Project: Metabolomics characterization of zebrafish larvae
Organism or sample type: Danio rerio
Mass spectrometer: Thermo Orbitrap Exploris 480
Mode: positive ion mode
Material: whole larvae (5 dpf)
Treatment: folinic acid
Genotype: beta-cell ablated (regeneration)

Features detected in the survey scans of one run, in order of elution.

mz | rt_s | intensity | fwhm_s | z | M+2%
92.286 | 331 | 1.2e5 | 5 | - | -
240.080 | 331 | 6.0e5 | 37 | - | -
101.071 | 331 | 3.5e5 | 7 | - | -
241.101 | 331 | 1.0e5 | 23 | - | -
74.060 | 331 | 8.7e4 | 18 | - | -
738.448 | 332 | 1.1e5 | 7 | - | -
300.095 | 332 | 9.9e4 | 14 | - | -
86.952 | 332 | 9.5e4 | 17 | - | -
112.059 | 332 | 7.8e4 | 11 | - | -
288.142 | 333 | 1.7e5 | 26 | - | -
238.068 | 333 | 1.5e5 | 23 | - | -
772.528 | 333 | 1.0e5 | 30 | - | -
188.092 | 334 | 1.8e5 | 22 | - | -
459.148 | 334 | 1.3e5 | 14 | - | -
236.098 | 334 | 9.1e4 | 6 | - | -
130.905 | 334 | 7.8e4 | 7 | - | -
584.356 | 335 | 1.1e5 | 6 | - | -
193.060 | 335 | 8.7e4 | 28 | - | -
268.104 | 335 | 7.4e5 | 28 | 1 | -
86.840 | 335 | 7.2e5 | 37 | 1 | -
86.727 | 335 | 3.1e5 | 34 | - | -
257.113 | 335 | 1.9e5 | 21 | - | -
78.287 | 335 | 1.3e5 | 3 | - | -
89.842 | 335 | 1.1e5 | 7 | - | -
893.614 | 335 | 7.6e4 | 10 | - | -
261.079 | 336 | 3.3e5 | 28 | - | -
769.557 | 336 | 1.1e5 | 38 | - | -
501.861 | 336 | 8.2e4 | 5 | - | -
497.162 | 338 | 2.8e5 | 20 | - | -
238.118 | 338 | 1.9e5 | 22 | - | -
258.060 | 338 | 1.5e5 | 26 | - | -
92.510 | 338 | 1.4e5 | 20 | - | -
854.568 | 338 | 8.7e4 | 8 | - | -
780.648 | 339 | 2.7e5 | 37 | 1 | -
838.607 | 339 | 2.6e5 | 31 | - | -
802.535 | 339 | 2.5e5 | 51 | - | -
874.596 | 339 | 1.4e5 | 35 | - | -
84.062 | 339 | 1.1e5 | 11 | - | -
195.141 | 339 | 9.1e4 | 37 | - | -
302.207 | 339 | 2.9e5 | 18 | 1 | -
296.146 | 339 | 2.3e5 | 28 | - | -
237.123 | 339 | 1.1e5 | 15 | - | -
86.953 | 339 | 9.9e4 | 9 | - | -
195.075 | 339 | 9.2e4 | 20 | - | -
797.588 | 339 | 9.1e4 | 24 | - | -
351.152 | 339 | 7.8e4 | 12 | - | -
692.523 | 340 | 1.6e5 | 30 | - | -
768.551 | 341 | 2.0e5 | 102 | - | -
167.076 | 341 | 1.1e5 | 28 | - | -
278.106 | 342 | 6.7e5 | 24 | - | -
803.540 | 342 | 1.3e5 | 9 | - | -
776.521 | 342 | 1.1e5 | 9 | - | -
283.123 | 343 | 5.0e5 | 26 | - | -
401.143 | 343 | 2.8e5 | 16 | 1 | -
218.067 | 343 | 1.8e5 | 5 | - | -
839.609 | 343 | 1.3e5 | 37 | - | -
277.103 | 343 | 1.1e5 | 20 | - | -
501.359 | 343 | 1.0e5 | 11 | - | -
859.602 | 343 | 9.3e4 | 37 | - | -
208.083 | 343 | 8.6e4 | 4 | - | -
273.121 | 343 | 3.5e5 | 24 | - | -
89.618 | 343 | 2.8e5 | 28 | - | -
796.581 | 343 | 1.9e5 | 45 | - | -
816.591 | 343 | 1.2e5 | 37 | 1 | -
780.675 | 343 | 8.8e4 | 18 | - | -
327.106 | 343 | 8.4e4 | 19 | - | -
174.059 | 344 | 2.5e5 | 26 | - | -
111.092 | 344 | 1.0e5 | 4 | - | -
174.065 | 344 | 9.0e4 | 21 | - | -
836.605 | 344 | 8.1e4 | 24 | - | -
165.054 | 345 | 2.5e5 | 26 | - | -
740.518 | 345 | 1.8e5 | 33 | - | -
86.953 | 345 | 1.3e5 | 6 | - | -
345.144 | 345 | 8.9e4 | 14 | - | -
82.053 | 346 | 4.1e5 | 7 | - | -
295.165 | 348 | 3.8e5 | 17 | 1 | -
790.535 | 348 | 3.5e5 | 92 | - | -
164.047 | 348 | 1.1e5 | 6 | - | -
175.144 | 348 | 9.4e4 | 8 | - | -
194.104 | 348 | 9.2e4 | 18 | - | -
716.562 | 348 | 8.5e4 | 26 | - | -
186.039 | 349 | 2.9e5 | 32 | - | -
189.070 | 349 | 2.2e5 | 17 | - | -
750.537 | 349 | 1.8e5 | 31 | - | -
779.578 | 349 | 1.7e5 | 40 | - | -
86.953 | 349 | 1.6e5 | 5 | - | -
92.622 | 349 | 8.6e4 | 9 | - | -
875.599 | 349 | 8.1e4 | 18 | - | -
822.599 | 350 | 5.7e5 | 56 | - | -
806.648 | 350 | 2.7e5 | 25 | - | -
707.597 | 350 | 2.2e5 | 13 | - | -
92.510 | 350 | 1.8e5 | 14 | - | -
89.843 | 350 | 1.7e5 | 16 | - | -
164.065 | 350 | 9.1e4 | 5 | - | -
87.064 | 350 | 8.1e4 | 21 | - | -
835.597 | 351 | 2.6e5 | 49 | - | -
720.554 | 351 | 1.0e5 | 37 | - | -
121.076 | 351 | 9.9e4 | 11 | - | -
210.049 | 352 | 1.5e5 | 18 | - | -
82.053 | 354 | 4.9e5 | 6 | - | -
80.037 | 354 | 2.8e5 | 64 | - | -
89.842 | 354 | 1.7e5 | 3 | - | -
794.566 | 355 | 7.7e5 | 61 | 1 | -
791.578 | 355 | 6.4e5 | 48 | 1 | -
744.554 | 355 | 5.5e5 | 26 | - | -
748.528 | 355 | 4.5e5 | 34 | 1 | -
718.538 | 355 | 4.4e5 | 33 | 1 | -
766.574 | 355 | 3.9e5 | 36 | 1 | -
778.574 | 355 | 3.5e5 | 37 | - | -
823.604 | 355 | 2.9e5 | 39 | - | -
722.512 | 355 | 2.7e5 | 28 | 1 | -
791.540 | 355 | 1.8e5 | 26 | - | -
86.953 | 355 | 1.5e5 | 11 | - | -
787.669 | 355 | 1.2e5 | 20 | - | -
672.409 | 355 | 1.1e5 | 5 | - | -
84.948 | 355 | 1.0e5 | 14 | - | -
201.645 | 355 | 9.3e4 | 47 | - | -
92.622 | 355 | 8.5e4 | 6 | - | -
771.573 | 355 | 7.9e4 | 25 | - | -
84.286 | 355 | 7.8e4 | 21 | - | -
92.510 | 356 | 1.7e5 | 7 | - | -
82.400 | 356 | 1.0e5 | 12 | - | -
772.584 | 356 | 9.5e4 | 33 | 1 | -
127.087 | 356 | 2.2e5 | 10 | - | -
235.111 | 357 | 8.4e4 | 12 | - | -
224.041 | 358 | 1.3e5 | 12 | - | -
717.591 | 358 | 4.9e5 | 12 | 1 | -
89.843 | 358 | 1.8e5 | 17 | - | -
85.076 | 358 | 1.6e5 | 4 | - | -
786.592 | 358 | 7.9e4 | 26 | - | -
238.057 | 359 | 5.3e5 | 12 | 1 | -
171.113 | 359 | 3.6e5 | 14 | - | -
761.584 | 359 | 1.1e5 | 25 | - | -
165.087 | 360 | 1.2e5 | 19 | - | -
745.558 | 361 | 2.3e5 | 32 | - | -
79.029 | 361 | 1.5e5 | 24 | - | -
824.611 | 361 | 8.5e4 | 24 | - | -
810.585 | 362 | 3.0e5 | 38 | - | -
700.572 | 362 | 1.7e5 | 28 | - | -
92.510 | 362 | 1.5e5 | 13 | - | -
807.673 | 362 | 1.3e5 | 13 | - | -
806.442 | 362 | 1.2e5 | 28 | - | -
749.618 | 362 | 1.1e5 | 8 | 1 | -
86.953 | 362 | 1.1e5 | 10 | - | -
690.544 | 362 | 1.0e5 | 21 | - | -
84.948 | 362 | 9.9e4 | 5 | - | -
770.569 | 363 | 1.6e5 | 40 | - | -
245.095 | 363 | 1.3e5 | 15 | - | -
731.606 | 364 | 1.3e5 | 18 | - | -
793.596 | 365 | 2.3e5 | 27 | - | -
281.150 | 366 | 9.4e4 | 14 | - | -
701.576 | 366 | 8.3e4 | 22 | - | -
844.526 | 366 | 8.1e4 | 16 | - | -
865.626 | 367 | 3.2e5 | 18 | 1 | -
225.118 | 367 | 1.4e5 | 14 | - | -
346.332 | 367 | 1.2e5 | 30 | - | -
277.129 | 367 | 1.2e5 | 8 | - | -
318.081 | 367 | 3.1e5 | 5 | - | -
202.072 | 367 | 2.6e5 | 16 | - | -
222.099 | 367 | 1.9e5 | 18 | - | -
278.089 | 367 | 1.8e5 | 5 | - | -
496.340 | 368 | 9.2e4 | 5 | - | -
864.622 | 369 | 5.9e5 | 23 | - | -
276.127 | 369 | 4.8e5 | 8 | - | -
284.122 | 369 | 4.3e5 | 12 | - | -
829.555 | 369 | 3.0e5 | 13 | - | -
734.565 | 369 | 1.6e5 | 29 | - | -
274.201 | 369 | 1.6e5 | 10 | - | -
141.999 | 369 | 3.0e5 | 9 | - | -
854.567 | 369 | 8.4e4 | 16 | 1 | -
708.545 | 369 | 8.1e4 | 46 | - | -
246.096 | 370 | 9.7e4 | 12 | - | -
346.132 | 370 | 8.5e4 | 12 | - | -
828.552 | 371 | 5.6e5 | 24 | - | -
178.053 | 371 | 3.8e5 | 15 | 1 | -
260.186 | 371 | 3.0e5 | 29 | - | -
298.097 | 371 | 2.5e5 | 26 | - | -
302.305 | 371 | 2.3e5 | 9 | - | -
541.265 | 371 | 1.9e5 | 5 | - | -
526.153 | 371 | 1.8e5 | 3 | - | -
160.043 | 371 | 1.8e5 | 11 | - | -
534.313 | 371 | 1.6e5 | 4 | - | -
361.140 | 371 | 1.5e5 | 3 | - | -
169.067 | 371 | 1.4e5 | 5 | - | -
170.075 | 371 | 9.5e4 | 7 | - | -
160.097 | 371 | 8.1e4 | 5 | - | -
166.086 | 371 | 3.0e5 | 9 | - | -
326.378 | 371 | 1.8e5 | 5 | - | -
97.040 | 371 | 1.3e5 | 81 | - | -
539.249 | 371 | 1.2e5 | 5 | - | -
215.062 | 371 | 9.8e4 | 5 | - | -
578.338 | 371 | 8.8e4 | 3 | - | -
402.234 | 372 | 6.7e5 | 4 | 1 | -
252.127 | 372 | 5.9e5 | 3 | - | -
446.260 | 372 | 4.1e5 | 4 | 1 | -
490.286 | 372 | 2.3e5 | 4 | 1 | -
221.115 | 372 | 1.8e5 | 3 | - | -
232.149 | 372 | 1.5e5 | 3 | - | -
194.124 | 372 | 1.3e5 | 3 | - | -
416.153 | 372 | 1.2e5 | 5 | - | -
330.166 | 372 | 1.2e5 | 3 | - | -
366.133 | 372 | 1.1e5 | 3 | - | -
243.198 | 372 | 1.1e5 | 5 | - | -
251.123 | 372 | 1.1e5 | 5 | - | -
603.342 | 372 | 1.0e5 | 4 | - | -
323.124 | 372 | 9.6e4 | 5 | - | -
211.131 | 372 | 7.8e4 | 3 | - | -
275.110 | 373 | 7.6e5 | 4 | 1 | -
244.201 | 373 | 5.5e5 | 8 | - | -
184.097 | 373 | 4.8e5 | 5 | - | -
289.158 | 373 | 4.3e5 | 5 | 1 | -
228.138 | 373 | 4.0e5 | 3 | - | -
212.135 | 373 | 3.5e5 | 4 | - | -
447.151 | 373 | 3.2e5 | 5 | - | -
360.363 | 373 | 2.7e5 | 6 | 1 | -
342.213 | 373 | 2.3e5 | 4 | - | -
328.197 | 373 | 2.1e5 | 4 | - | -
335.111 | 373 | 2.0e5 | 3 | - | -
363.163 | 373 | 2.0e5 | 4 | - | -
224.057 | 373 | 1.9e5 | 21 | - | -
298.186 | 373 | 1.9e5 | 3 | - | -
286.140 | 373 | 1.9e5 | 3 | - | -
284.170 | 373 | 1.6e5 | 4 | - | -
341.181 | 373 | 1.5e5 | 4 | - | -
127.033 | 373 | 1.3e5 | 5 | - | -
355.208 | 373 | 1.2e5 | 3 | - | -
240.144 | 373 | 1.1e5 | 3 | - | -
225.049 | 373 | 8.9e4 | 16 | - | -
402.285 | 373 | 8.6e4 | 5 | - | -
164.038 | 373 | 8.5e4 | 7 | - | -
332.331 | 373 | 6.7e5 | 7 | 1 | -
405.177 | 373 | 5.7e5 | 3 | 1 | -
226.129 | 373 | 4.2e5 | 3 | - | -
262.111 | 373 | 2.4e5 | 7 | - | -
364.099 | 373 | 2.1e5 | 5 | - | -
392.128 | 373 | 2.1e5 | 4 | - | -
176.092 | 373 | 1.9e5 | 4 | - | -
646.416 | 373 | 1.7e5 | 5 | 1 | -
289.139 | 373 | 1.6e5 | 4 | - | -
254.160 | 373 | 1.6e5 | 4 | - | -
346.088 | 373 | 1.6e5 | 3 | - | -
258.054 | 373 | 1.5e5 | 3 | - | -
238.049 | 373 | 1.5e5 | 3 | - | -
233.113 | 373 | 1.3e5 | 3 | - | -
239.070 | 373 | 1.2e5 | 3 | - | -
291.084 | 373 | 1.0e5 | 3 | - | -
328.132 | 373 | 1.0e5 | 3 | - | -
485.236 | 373 | 9.7e4 | 3 | - | -
311.182 | 373 | 9.0e4 | 3 | - | -
381.315 | 373 | 8.4e4 | 3 | - | -
262.038 | 374 | 7.0e5 | 3 | - | -
377.146 | 374 | 6.2e5 | 14 | 1 | -
156.077 | 374 | 6.0e5 | 5 | - | -
330.060 | 374 | 5.1e5 | 3 | - | -
216.044 | 374 | 4.2e5 | 5 | - | -
704.274 | 374 | 3.5e5 | 3 | - | -
330.130 | 374 | 2.9e5 | 5 | - | -
182.102 | 374 | 2.8e5 | 4 | - | -
344.075 | 374 | 2.7e5 | 4 | - | -
187.058 | 374 | 2.5e5 | 4 | - | -
154.043 | 374 | 2.1e5 | 4 | - | -
330.337 | 374 | 1.7e5 | 7 | - | -
284.331 | 374 | 1.7e5 | 5 | - | -
370.087 | 374 | 1.6e5 | 3 | - | -
203.103 | 374 | 1.6e5 | 6 | - | -
292.049 | 374 | 1.6e5 | 4 | - | -
165.076 | 374 | 1.5e5 | 3 | - | -
302.117 | 374 | 1.5e5 | 4 | - | -
169.061 | 374 | 1.4e5 | 3 | - | -
489.231 | 374 | 1.4e5 | 5 | - | -
258.169 | 374 | 1.2e5 | 12 | - | -
88.022 | 374 | 1.2e5 | 9 | - | -
87.027 | 374 | 1.2e5 | 3 | - | -
146.081 | 374 | 1.1e5 | 3 | - | -
203.086 | 374 | 1.1e5 | 4 | - | -
310.084 | 374 | 1.1e5 | 5 | - | -
182.081 | 374 | 1.1e5 | 10 | - | -
195.123 | 374 | 8.2e4 | 22 | - | -
86.060 | 374 | 8.1e4 | 9 | - | -
159.058 | 375 | 6.6e5 | 4 | - | -
399.338 | 375 | 4.5e5 | 4 | 1 | -
457.145 | 375 | 3.4e5 | 4 | - | -
399.260 | 375 | 2.0e5 | 5 | - | -
301.096 | 375 | 2.0e5 | 3 | - | -
374.204 | 375 | 1.9e5 | 3 | - | -
304.300 | 375 | 1.6e5 | 5 | - | -
329.128 | 375 | 1.1e5 | 4 | - | -
372.135 | 375 | 1.1e5 | 4 | - | -
72.026 | 375 | 1.1e5 | 3 | - | -
312.119 | 375 | 1.1e5 | 4 | - | -
252.038 | 375 | 1.1e5 | 5 | - | -
333.123 | 375 | 1.0e5 | 3 | - | -
362.207 | 375 | 1.0e5 | 8 | - | -
617.322 | 375 | 1.0e5 | 6 | - | -
644.401 | 375 | 9.6e4 | 7 | - | -
289.049 | 375 | 8.6e4 | 3 | - | -
493.266 | 375 | 7.7e4 | 3 | - | -
302.208 | 375 | 7.7e5 | 4 | 1 | -
379.159 | 375 | 6.1e5 | 4 | 1 | -
192.069 | 375 | 3.9e5 | 5 | - | -
267.134 | 375 | 3.1e5 | 3 | - | -
281.161 | 375 | 2.3e5 | 4 | - | -
304.227 | 375 | 2.3e5 | 7 | - | -
219.097 | 375 | 2.3e5 | 4 | - | -
205.071 | 375 | 2.0e5 | 16 | - | -
416.250 | 375 | 1.7e5 | 4 | - | -
275.172 | 375 | 1.7e5 | 4 | - | -
459.130 | 375 | 1.5e5 | 3 | - | -
443.286 | 375 | 1.5e5 | 5 | - | -
212.067 | 375 | 1.5e5 | 5 | - | -
326.182 | 375 | 1.1e5 | 4 | - | -
402.358 | 375 | 1.1e5 | 3 | - | -
542.355 | 375 | 1.1e5 | 3 | - | -
340.150 | 375 | 1.0e5 | 4 | - | -
153.041 | 375 | 1.0e5 | 4 | - | -
201.087 | 375 | 9.2e4 | 5 | - | -
167.069 | 375 | 8.6e4 | 3 | - | -
342.239 | 376 | 5.9e5 | 5 | 1 | -
196.064 | 376 | 3.2e5 | 3 | - | -
362.287 | 376 | 3.0e5 | 4 | - | -
299.105 | 376 | 2.7e5 | 4 | - | -
319.246 | 376 | 2.7e5 | 4 | - | -
312.156 | 376 | 2.5e5 | 5 | - | -
227.102 | 376 | 2.4e5 | 4 | - | -
316.223 | 376 | 1.8e5 | 4 | - | -
275.143 | 376 | 1.7e5 | 4 | - | -
168.072 | 376 | 1.7e5 | 5 | - | -
373.245 | 376 | 1.5e5 | 4 | - | -
182.067 | 376 | 1.5e5 | 10 | - | -
508.277 | 376 | 1.4e5 | 5 | - | -
398.191 | 376 | 1.3e5 | 14 | - | -
158.067 | 376 | 1.2e5 | 4 | - | -
200.092 | 376 | 1.1e5 | 4 | - | -
379.300 | 376 | 1.0e5 | 3 | - | -
162.058 | 376 | 9.7e4 | 3 | - | -
219.076 | 376 | 9.5e4 | 7 | - | -
346.310 | 376 | 8.3e4 | 7 | - | -
241.079 | 376 | 7.8e4 | 3 | - | -
223.108 | 377 | 6.9e5 | 4 | - | -
124.087 | 377 | 6.4e5 | 3 | - | -
351.337 | 377 | 4.7e5 | 3 | 1 | -
476.251 | 377 | 3.9e5 | 3 | 1 | -
188.128 | 377 | 3.2e5 | 14 | - | -
332.218 | 377 | 2.8e5 | 5 | - | -
226.097 | 377 | 2.6e5 | 5 | - | -
252.123 | 377 | 2.6e5 | 9 | - | -
252.073 | 377 | 2.2e5 | 5 | - | -
397.129 | 377 | 2.0e5 | 5 | - | -
280.129 | 377 | 1.7e5 | 4 | - | -
261.154 | 377 | 1.6e5 | 3 | - | -
286.311 | 377 | 1.6e5 | 4 | - | -
101.071 | 377 | 1.5e5 | 5 | - | -
236.139 | 377 | 1.5e5 | 3 | - | -
431.105 | 377 | 1.4e5 | 4 | - | -
275.160 | 377 | 1.4e5 | 5 | - | -
455.240 | 377 | 1.0e5 | 3 | - | -
345.138 | 377 | 1.0e5 | 3 | - | -
452.350 | 377 | 9.3e4 | 5 | - | -
246.029 | 377 | 7.4e5 | 4 | 1 | -
353.353 | 377 | 7.2e5 | 4 | 1 | -
253.118 | 377 | 6.2e5 | 9 | 1 | -
274.274 | 377 | 3.3e5 | 6 | - | -
183.186 | 377 | 2.9e5 | 3 | - | -
285.102 | 377 | 2.0e5 | 4 | - | -
459.282 | 377 | 2.0e5 | 5 | - | -
864.622 | 377 | 1.8e5 | 10 | - | -
272.186 | 377 | 1.7e5 | 3 | - | -
267.153 | 377 | 9.8e4 | 5 | - | -
212.059 | 377 | 9.2e4 | 4 | - | -
425.229 | 377 | 8.9e4 | 10 | - | -
226.118 | 377 | 8.3e4 | 3 | - | -
387.260 | 378 | 5.3e5 | 4 | 1 | -
288.192 | 378 | 2.9e5 | 6 | 1 | -
263.139 | 378 | 2.7e5 | 4 | 1 | -
221.096 | 378 | 1.6e5 | 4 | - | -
261.145 | 378 | 1.3e5 | 7 | - | -
439.292 | 378 | 1.2e5 | 4 | - | -
210.134 | 378 | 8.8e4 | 11 | - | -
188.092 | 378 | 7.9e4 | 16 | - | -
229.182 | 379 | 3.9e5 | 4 | - | -
294.145 | 379 | 3.9e5 | 4 | - | -
318.202 | 379 | 1.7e5 | 5 | - | -
341.353 | 379 | 8.8e4 | 4 | - | -
213.116 | 379 | 5.0e5 | 3 | 1 | -
487.287 | 379 | 8.5e4 | 3 | - | -
119.061 | 379 | 8.1e4 | 4 | - | -
112.051 | 380 | 4.6e5 | 12 | - | -
274.101 | 380 | 3.4e5 | 3 | - | -
202.038 | 380 | 3.0e5 | 4 | - | -
328.223 | 380 | 2.8e5 | 6 | - | -
355.369 | 380 | 2.1e5 | 4 | 1 | -
292.129 | 380 | 1.9e5 | 5 | - | -
410.129 | 380 | 1.3e5 | 16 | - | -
251.106 | 380 | 1.3e5 | 4 | - | -
199.144 | 380 | 1.1e5 | 3 | - | -
347.268 | 380 | 8.4e4 | 9 | - | -
222.112 | 380 | 7.9e4 | 28 | - | -
412.209 | 380 | 7.8e4 | 7 | - | -
389.149 | 381 | 3.8e5 | 5 | 1 | -
315.127 | 381 | 2.2e5 | 4 | 1 | -
